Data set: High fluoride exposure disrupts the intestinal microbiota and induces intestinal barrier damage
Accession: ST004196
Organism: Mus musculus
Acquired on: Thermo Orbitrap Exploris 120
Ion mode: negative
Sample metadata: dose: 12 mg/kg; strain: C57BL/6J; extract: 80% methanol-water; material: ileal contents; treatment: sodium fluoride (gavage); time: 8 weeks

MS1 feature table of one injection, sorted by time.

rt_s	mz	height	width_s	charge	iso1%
401	516.241	1.5e6	3	1	40
401	524.231	1.1e6	3	1	34
401	452.292	9.0e5	3	1	30
401	544.236	5.4e5	3	1	46
401	353.141	2.4e6	3	1	24
401	467.282	7.1e5	3	-	-
401	441.311	6.1e5	2	-	-
401	754.597	5.5e5	3	1	61
401	424.329	5.5e5	5	-	-
401	468.067	5.3e5	3	-	-
401	401.163	2.9e6	2	1	18
401	427.215	2.5e6	3	1	28
401	137.892	1.2e6	6	-	-
401	690.393	1.0e6	2	1	52
401	616.205	1.0e6	3	1	47
401	102.938	8.4e5	2	-	-
401	165.019	6.9e5	3	-	-
401	363.266	5.9e5	3	-	-
401	130.929	4.6e5	4	-	-
401	497.292	4.4e5	3	-	-
401	194.905	3.8e5	4	-	-
401	452.210	3.7e5	3	-	-
401	187.047	3.6e5	3	-	-
402	464.073	2.0e6	3	1	24
402	132.900	2.0e6	6	-	-
402	422.131	1.9e6	3	1	32
402	702.439	8.6e5	2	1	37
402	230.053	4.3e5	3	-	-
402	413.363	4.3e5	3	-	-
402	83.931	4.2e5	3	-	-
402	427.378	4.1e5	4	-	-
402	303.232	2.9e6	3	1	23
402	630.509	8.5e5	7	-	-
402	620.481	5.4e5	3	1	41
402	716.594	5.1e5	3	1	48
402	709.396	5.0e5	3	-	-
402	483.276	3.6e5	3	-	-
402	100.929	1.0e6	4	-	-
402	878.645	8.2e5	17	1	49
402	100.960	4.5e5	3	-	-
403	451.162	6.4e5	4	-	-
403	429.194	1.1e6	2	1	31
403	750.528	5.4e5	7	-	-
403	631.512	3.9e5	4	-	-
403	492.241	3.1e6	2	1	36
403	428.292	1.7e6	2	1	24
403	102.938	7.0e5	5	-	-
403	455.311	5.9e5	2	1	26
404	585.342	7.6e5	3	1	31
404	404.316	7.1e5	2	-	-
406	433.261	5.4e5	5	1	37
406	407.264	5.1e5	2	1	27
407	878.491	1.1e6	4	1	71
407	591.266	5.8e5	10	1	57
407	850.497	2.5e6	4	1	54
408	768.538	2.5e6	5	1	43
408	554.336	1.2e6	7	1	40
408	861.579	5.3e5	5	1	55
408	398.131	1.6e6	3	-	-
408	440.073	1.6e6	4	-	-
408	429.173	1.4e6	3	1	30
408	442.070	1.2e6	4	1	27
408	590.491	1.0e6	2	1	42
408	620.481	6.5e5	1	-	-
408	427.215	6.5e5	4	-	-
408	400.128	5.6e5	4	-	-
408	702.439	4.5e5	1	-	-
408	673.453	3.7e5	1	-	-
408	846.554	1.4e6	6	1	68
408	732.560	1.1e6	5	1	60
408	616.205	1.1e6	4	1	43
408	467.328	8.1e5	2	-	-
408	507.311	6.2e5	3	-	-
408	633.436	5.3e5	3	-	-
408	99.926	2.2e6	7	-	-
408	591.462	1.1e6	4	-	-
408	609.276	8.9e5	4	1	61
408	86.508	8.9e5	4	-	-
408	271.227	8.1e5	3	-	-
408	714.623	6.9e5	3	1	43
408	427.159	6.9e5	6	-	-
408	459.331	6.8e5	4	1	39
408	499.272	5.1e5	6	-	-
408	567.252	4.7e5	2	-	-
408	446.328	4.3e5	3	-	-
408	513.288	4.2e5	4	-	-
408	468.331	4.1e5	1	-	-
408	86.620	4.0e5	3	-	-
408	409.235	3.8e5	3	-	-
408	293.175	3.7e5	3	-	-
409	726.624	2.3e6	3	1	52
409	642.394	1.5e6	3	1	48
409	630.509	1.4e6	3	1	51
409	573.452	1.3e6	3	-	-
409	619.420	1.0e6	7	1	44
409	411.347	1.0e6	3	-	-
409	413.362	9.5e5	3	-	-
409	539.144	9.2e5	2	-	-
409	392.316	9.1e5	3	-	-
409	566.478	8.5e5	2	-	-
